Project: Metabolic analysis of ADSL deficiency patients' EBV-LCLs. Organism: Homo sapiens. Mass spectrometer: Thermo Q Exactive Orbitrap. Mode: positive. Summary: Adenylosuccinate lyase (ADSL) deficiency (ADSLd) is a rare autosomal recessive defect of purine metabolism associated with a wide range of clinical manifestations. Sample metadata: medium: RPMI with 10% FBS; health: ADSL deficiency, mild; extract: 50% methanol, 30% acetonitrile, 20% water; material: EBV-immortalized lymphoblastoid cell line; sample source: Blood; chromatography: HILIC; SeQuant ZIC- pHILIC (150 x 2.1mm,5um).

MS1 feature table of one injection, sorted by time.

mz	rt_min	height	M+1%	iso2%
283.049	6.81	1.1e5	-	-
166.094	6.81	8.3e4	-	-
393.050	6.83	1.7e5	-	-
554.056	6.83	1.4e5	-	-
391.053	6.83	1.4e5	-	-
288.253	6.83	8.6e4	-	-
609.057	6.83	8.1e4	-	-
497.060	6.85	3.1e5	-	-
721.054	6.85	2.3e5	-	-
177.043	6.85	1.7e5	-	-
552.060	6.85	1.7e5	-	-
722.016	6.85	1.3e5	-	-
179.040	6.85	1.3e5	-	-
287.044	6.85	1.2e5	-	-
365.207	6.85	9.1e4	-	-
662.059	6.85	9.0e4	-	-
343.006	6.85	8.4e4	-	-
338.050	6.87	4.8e5	-	-
340.047	6.87	4.0e5	-	-
444.056	6.87	3.3e5	-	-
448.051	6.87	3.1e5	-	-
148.087	6.87	2.6e5	-	-
716.023	6.87	2.6e5	-	-
98.984	6.87	2.5e5	-	-
336.053	6.87	2.1e5	-	-
716.059	6.87	1.8e5	-	-
391.284	6.87	1.7e5	-	-
605.062	6.87	1.3e5	-	-
553.059	6.87	1.3e5	-	-
442.059	6.87	1.3e5	-	-
82.945	6.87	1.2e5	-	-
450.047	6.87	1.2e5	-	-
724.012	6.87	9.2e4	-	-
181.097	6.87	7.9e4	-	-
240.142	6.89	5.0e5	-	-
446.053	6.89	3.3e5	-	-
212.085	6.89	3.2e5	-	-
212.105	6.89	3.1e5	-	-
284.099	6.89	3.1e5	-	-
199.108	6.89	3.0e5	-	-
198.011	6.89	2.6e5	-	-
152.057	6.89	2.3e5	-	-
712.066	6.89	1.7e5	-	-
212.127	6.89	1.6e5	-	-
285.047	6.89	1.6e5	-	-
212.109	6.89	1.2e5	-	-
495.062	6.89	1.0e5	-	-
200.008	6.89	1.0e5	-	-
212.179	6.89	9.5e4	-	-
215.103	6.89	7.9e4	-	-
718.021	6.91	3.2e5	-	-
213.094	6.91	2.6e5	-	-
193.134	6.91	2.0e5	-	-
257.149	6.93	2.6e5	-	-
218.102	6.93	8.6e4	-	-
212.087	6.95	2.5e5	-	-
313.176	6.97	3.0e5	-	-
257.136	6.97	8.2e4	-	-
220.118	6.97	7.9e4	-	-
215.125	6.99	2.9e5	-	-
256.165	6.99	2.5e5	-	-
273.167	6.99	2.5e5	-	-
212.106	6.99	2.0e5	-	-
229.141	6.99	1.5e5	-	-
199.072	6.99	1.2e5	-	-
174.992	6.99	1.0e5	-	-
81.045	7.02	8.4e5	-	-
98.984	7.02	2.9e5	-	-
146.081	7.02	2.8e5	-	-
116.067	7.02	1.8e5	-	-
280.165	7.02	1.8e5	-	-
139.050	7.02	1.6e5	-	-
206.102	7.02	1.0e5	-	-
144.065	7.02	9.7e4	-	-
244.118	7.02	9.7e4	-	-
225.123	7.02	9.2e4	-	-
224.186	7.02	8.9e4	-	-
241.155	7.04	7.3e5	13	-
111.117	7.04	5.9e5	-	-
123.055	7.04	5.3e5	-	-
282.119	7.04	2.7e5	-	-
292.036	7.04	2.5e5	-	-
172.097	7.04	2.3e5	-	-
250.988	7.04	1.8e5	-	-
228.123	7.04	1.7e5	-	-
185.092	7.04	1.4e5	-	-
134.081	7.04	1.2e5	-	-
152.071	7.04	1.2e5	-	-
196.865	7.04	1.1e5	-	-
351.991	7.04	1.1e5	-	-
264.159	7.04	1.1e5	-	-
159.076	7.04	1.0e5	-	-
262.144	7.04	8.6e4	-	-
145.134	7.04	8.4e4	-	-
130.050	7.04	8.3e4	-	-
270.181	7.06	2.4e5	-	-
342.202	7.06	1.7e5	-	-
213.123	7.06	1.4e5	-	-
198.862	7.06	1.2e5	-	-
191.128	7.06	1.2e5	-	-
442.071	7.06	1.0e5	-	-
216.123	7.06	9.8e4	-	-
232.118	7.06	8.4e4	-	-
251.175	7.06	7.9e4	-	-
298.097	7.06	7.8e4	-	-
261.121	7.08	4.7e5	14	-
306.181	7.08	1.4e5	-	-
349.994	7.08	1.4e5	-	-
337.177	7.08	1.0e5	-	-
112.051	7.08	7.9e4	-	-
170.129	7.10	8.0e4	-	-
107.070	7.12	1.1e5	-	-
309.204	7.12	1.1e5	-	-
173.081	7.12	8.6e4	-	-
142.123	7.14	1.1e5	-	-
286.201	7.14	9.3e4	-	-
220.182	7.14	8.7e4	-	-
124.076	7.14	8.2e4	-	-
203.053	7.16	9.9e4	-	-
190.098	7.18	3.9e5	-	-
190.127	7.18	1.2e5	-	-
200.201	7.18	1.1e5	-	-
158.118	7.18	1.0e5	-	-
237.170	7.18	9.8e4	-	-
194.129	7.18	9.1e4	-	-
212.127	7.18	8.3e4	-	-
225.135	7.20	3.3e5	-	-
139.050	7.20	1.6e5	-	-
190.050	7.20	1.0e5	-	-
191.081	7.20	1.0e5	-	-
224.186	7.20	9.1e4	-	-
275.258	7.20	8.6e4	-	-
155.118	7.20	8.0e4	-	-
144.079	7.23	1.3e5	-	-
166.086	7.23	1.1e5	-	-
112.076	7.23	1.0e5	-	-
229.155	7.23	9.7e4	-	-
338.161	7.23	8.9e4	-	-
223.169	7.23	8.0e4	-	-
118.123	7.25	1.8e5	-	-
295.166	7.25	1.3e5	-	-
254.139	7.25	1.2e5	-	-
235.154	7.25	1.2e5	-	-
247.129	7.25	1.1e5	-	-
208.119	7.25	9.9e4	-	-
395.356	7.25	8.3e4	-	-
332.185	7.27	3.3e5	24	-
142.086	7.27	1.8e5	-	-
180.102	7.27	1.1e5	-	-
172.133	7.27	1.1e5	-	-
90.055	7.27	8.7e4	-	-
166.111	7.27	7.9e4	-	-
140.107	7.27	7.9e4	-	-
165.054	7.29	9.5e5	13	-
128.071	7.29	6.6e5	-	-
126.055	7.29	3.9e5	-	-
122.076	7.29	2.0e5	-	-
119.049	7.29	1.2e5	-	-
217.118	7.29	9.8e4	-	-
248.150	7.29	9.5e4	-	-
101.068	7.29	8.8e4	-	-
162.105	7.31	8.2e5	-	-
95.060	7.31	5.2e5	-	-
226.045	7.31	2.4e5	-	-
272.150	7.31	2.0e5	-	-
122.085	7.31	1.9e5	-	-
122.067	7.31	1.9e5	-	-
172.110	7.31	1.2e5	-	-
140.071	7.31	1.0e5	-	-
122.044	7.31	9.3e4	-	-
120.066	7.31	8.0e4	-	-
98.984	7.33	2.6e5	-	-
248.027	7.33	1.8e5	-	-
332.005	7.33	1.4e5	-	-
684.201	7.33	1.0e5	-	-
780.633	7.33	9.5e4	-	-
273.134	7.33	9.5e4	-	-
165.102	7.33	9.2e4	-	-
141.102	7.33	8.1e4	-	-
123.044	7.35	2.3e5	-	-
137.079	7.35	1.3e5	-	-
336.310	7.35	1.2e5	-	-
214.117	7.35	8.5e4	-	-
268.154	7.35	8.2e4	-	-
162.132	7.37	6.1e5	-	-
162.090	7.37	5.4e5	-	-
167.082	7.37	1.7e5	-	-
118.065	7.37	1.4e5	-	-
227.139	7.37	1.2e5	-	-
198.124	7.37	1.0e5	-	-
172.169	7.37	8.7e4	-	-
223.108	7.39	1.4e5	-	-
147.044	7.39	1.3e5	-	-
187.999	7.39	8.5e4	-	-
122.078	7.41	2.7e5	-	-
122.086	7.41	2.5e5	-	-
169.097	7.41	1.3e5	-	-
107.060	7.41	1.1e5	-	-
102.091	7.43	6.5e5	-	-
126.074	7.43	2.3e5	-	-
